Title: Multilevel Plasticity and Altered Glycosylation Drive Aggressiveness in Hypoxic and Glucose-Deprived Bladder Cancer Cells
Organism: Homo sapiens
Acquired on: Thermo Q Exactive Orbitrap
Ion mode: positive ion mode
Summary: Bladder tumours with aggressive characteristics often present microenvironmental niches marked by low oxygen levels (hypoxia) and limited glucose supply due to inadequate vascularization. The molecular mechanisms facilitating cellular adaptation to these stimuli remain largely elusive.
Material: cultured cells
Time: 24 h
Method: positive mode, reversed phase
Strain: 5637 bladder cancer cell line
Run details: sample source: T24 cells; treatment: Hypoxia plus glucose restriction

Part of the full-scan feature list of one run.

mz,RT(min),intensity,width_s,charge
219.6069,8.46,2.5e5,7,-
277.1798,8.46,2.1e5,7,-
199.0936,8.46,2.0e5,7,-
312.2531,8.46,1.8e5,7,-
317.2086,8.46,1.6e5,5,-
405.2586,8.46,1.1e5,5,-
105.0339,8.46,1.0e5,13,-
360.1803,8.46,9.9e4,11,-
329.2473,8.46,8.2e4,5,-
356.2794,8.46,8.0e4,5,-
437.2064,8.46,7.3e4,5,-
127.0754,8.46,7.2e4,8,-
518.4717,8.46,4.6e4,15,-
285.1306,8.46,4.5e4,17,-
286.2376,8.48,1.1e5,7,-
135.9803,8.50,1.3e5,11,-
186.1853,8.50,4.1e4,8,-
132.5366,8.50,4.0e4,8,-
128.1435,8.55,5.2e4,61,-
261.2423,8.55,5.1e4,15,-
149.0167,8.57,7.2e4,8,-
372.7464,8.57,4.9e4,8,-
354.2850,8.57,4.1e4,23,-
397.0957,8.59,2.9e5,7,-
239.0702,8.59,2.4e5,7,-
132.0809,8.59,2.2e5,11,-
647.2606,8.59,2.0e5,5,-
302.0698,8.59,1.9e5,7,-
412.2479,8.59,1.4e5,9,-
631.2866,8.59,1.2e5,5,-
344.1856,8.59,7.9e4,5,-
138.0913,8.59,7.1e4,58,-
318.1506,8.59,6.5e4,5,-
109.0765,8.59,6.2e4,83,-
747.6070,8.59,5.8e4,29,-
599.5215,8.59,5.2e4,11,-
84.5089,8.59,5.2e4,41,-
177.0911,8.59,4.5e4,15,-
259.1903,8.61,2.0e5,8,-
149.0288,8.61,6.6e4,16,-
86.0607,8.61,5.8e4,180,-
129.0536,8.61,5.0e4,13,-
559.4892,8.61,4.3e4,8,-
720.5863,8.61,4.1e4,20,-
716.5565,8.61,3.8e4,11,-
143.1067,8.63,3.4e5,8,-
369.2246,8.63,1.9e5,5,-
456.4043,8.63,9.2e4,5,-
177.1024,8.63,5.7e4,21,-
83.0862,8.63,4.0e4,16,-
169.0458,8.66,2.2e5,125,-
538.1628,8.66,5.4e4,7,-
154.1226,8.66,5.1e4,52,-
251.2004,8.68,1.4e5,5,-
134.0966,8.68,7.1e4,118,-
247.2055,8.68,5.6e4,9,-
255.2318,8.70,5.4e4,9,-
109.0110,8.70,5.0e4,13,-
136.0298,8.72,2.0e5,8,-
135.9792,8.72,1.7e5,96,-
136.0123,8.72,1.7e5,11,-
228.2321,8.72,1.3e5,7,-
279.1134,8.75,2.1e5,5,-
144.0206,8.75,1.4e5,8,-
284.1659,8.75,1.4e5,17,-
230.0298,8.75,1.3e5,6,-
493.0690,8.75,9.3e4,9,-
240.1805,8.75,7.4e4,121,-
206.0995,8.75,6.5e4,30,-
155.5286,8.77,3.4e5,8,-
305.6197,8.77,3.3e5,8,-
347.1337,8.77,3.2e5,9,-
147.5401,8.77,2.5e5,9,-
342.1671,8.77,2.4e5,12,-
310.6565,8.77,2.2e5,5,-
136.0312,8.77,2.0e5,14,-
625.2837,8.77,1.9e5,5,-
287.0337,8.77,1.9e5,9,-
172.0518,8.77,1.7e5,8,-
388.1599,8.77,1.7e5,8,-
419.1127,8.77,1.5e5,8,-
361.2214,8.77,1.4e5,6,-
327.1185,8.77,1.2e5,8,-
260.9826,8.77,9.7e4,8,-
191.0702,8.77,9.3e4,6,-
562.3174,8.77,8.0e4,10,-
658.2518,8.79,3.3e5,6,-
444.6958,8.79,3.2e5,5,-
326.1331,8.79,2.0e5,5,-
421.1278,8.79,1.9e5,10,-
280.1461,8.79,1.8e5,8,-
307.1378,8.79,1.4e5,5,-
192.5652,8.79,1.0e5,12,-
538.8449,8.79,1.0e5,10,-
186.2216,8.79,6.9e4,14,-
192.0943,8.81,3.1e5,9,2
207.5709,8.81,2.6e5,8,-
134.0601,8.81,2.5e5,9,-
163.0161,8.81,1.7e5,9,-
136.0163,8.81,1.5e5,28,-
431.0987,8.81,1.2e5,9,-
271.0560,8.81,1.2e5,9,-
209.0806,8.81,1.1e5,5,-
164.0629,8.81,8.5e4,6,-
446.1945,8.81,7.4e4,5,-
744.5515,8.83,8.6e4,76,-
416.2288,8.83,5.6e4,10,-
136.0382,8.85,9.9e4,42,-
498.4597,8.85,8.5e4,19,-
188.9577,8.85,7.6e4,180,-
109.0110,8.85,5.8e4,40,-
447.3467,8.87,5.7e4,7,-
151.0753,8.87,4.5e4,69,-
385.7537,8.90,1.2e5,17,-
127.0755,8.90,8.5e4,95,-
137.9983,8.90,6.6e4,17,-
168.0253,8.90,6.2e4,25,-
211.1329,8.90,6.0e4,54,-
208.0393,8.92,8.7e4,23,-
400.2711,8.92,8.1e4,27,-
237.1847,8.92,5.0e4,70,-
119.0494,8.92,5.0e4,12,-
195.1379,8.92,5.0e4,72,-
255.9439,8.94,1.3e5,17,-
296.9706,8.94,6.5e4,8,-
225.0293,8.94,6.3e4,21,-
171.0056,8.94,6.0e4,8,-
399.2636,8.94,5.3e4,8,-
185.1537,8.94,5.0e4,57,-
186.1853,8.94,4.4e4,12,-
311.9460,8.94,4.2e4,7,-
142.9764,8.96,8.9e4,19,-
198.9784,8.96,6.0e4,24,-
164.1263,8.96,5.4e4,74,-
97.0653,8.96,4.8e4,54,-
87.0447,8.96,4.8e4,21,-
324.2530,8.98,2.6e5,7,-
307.2264,8.98,2.5e5,7,-
329.2084,8.98,7.9e4,5,-
156.9840,8.98,6.2e4,21,-
249.1848,8.98,6.1e4,53,-
139.0753,8.98,5.4e4,62,-
386.2552,8.98,5.2e4,16,-
128.1435,8.98,5.0e4,77,-
227.2005,8.98,5.0e4,42,-
167.1430,8.98,4.0e4,15,-
283.2241,9.01,3.0e5,9,-
278.2688,9.01,2.7e5,8,-
107.0707,9.01,1.4e5,12,-
255.2317,9.01,8.3e4,52,-
366.3212,9.01,6.2e4,7,-
108.0448,9.01,4.6e4,30,-
253.1798,9.01,4.2e4,12,-
105.0339,9.01,4.1e4,7,-
195.1743,9.01,3.7e4,12,-
327.2505,9.03,7.2e4,9,-
319.2840,9.03,5.5e4,19,-
259.1903,9.03,5.3e4,8,-
153.0910,9.05,2.6e5,8,-
352.2457,9.05,2.4e5,5,-
273.2058,9.05,2.2e5,7,-
152.1069,9.05,6.2e4,7,-
319.1517,9.05,5.5e4,27,-
228.2321,9.07,2.6e5,8,-
336.3105,9.07,1.1e5,13,-
179.1179,9.07,8.5e4,65,-
193.1588,9.07,5.7e4,100,-
195.1017,9.07,5.2e4,31,-
424.3630,9.07,5.0e4,16,-
718.5361,9.07,4.8e4,41,-
482.3239,9.10,2.9e5,8,1
136.0163,9.10,1.3e5,65,-
279.2315,9.10,6.6e4,62,-
380.3372,9.10,4.7e4,19,-
468.3893,9.10,4.7e4,22,-
180.1384,9.10,3.7e4,9,-
130.0435,9.12,4.1e4,19,-
378.2658,9.14,1.7e5,13,-
268.0822,9.16,8.8e4,7,-
413.2659,9.16,6.7e4,84,-
436.3547,9.16,6.3e4,13,-
200.2008,9.16,4.6e4,31,-
136.0172,9.19,1.3e5,54,-
502.3733,9.19,6.7e4,7,-
232.1694,9.19,4.3e4,8,-
183.1380,9.19,4.0e4,19,-
173.0786,9.21,3.3e5,87,-
370.2950,9.21,1.5e5,8,-
165.0911,9.21,5.9e4,77,-
538.1626,9.21,5.2e4,82,-
174.0666,9.21,4.0e4,42,-
524.3709,9.23,3.1e5,9,1
188.1281,9.23,2.8e5,5,-
155.1066,9.23,2.1e5,8,-
170.1176,9.23,2.0e5,7,-
326.2687,9.23,1.6e5,8,-
299.2579,9.23,8.4e4,19,-
331.2240,9.23,8.2e4,7,-
137.0961,9.23,7.3e4,89,-
414.3210,9.23,6.2e4,9,-
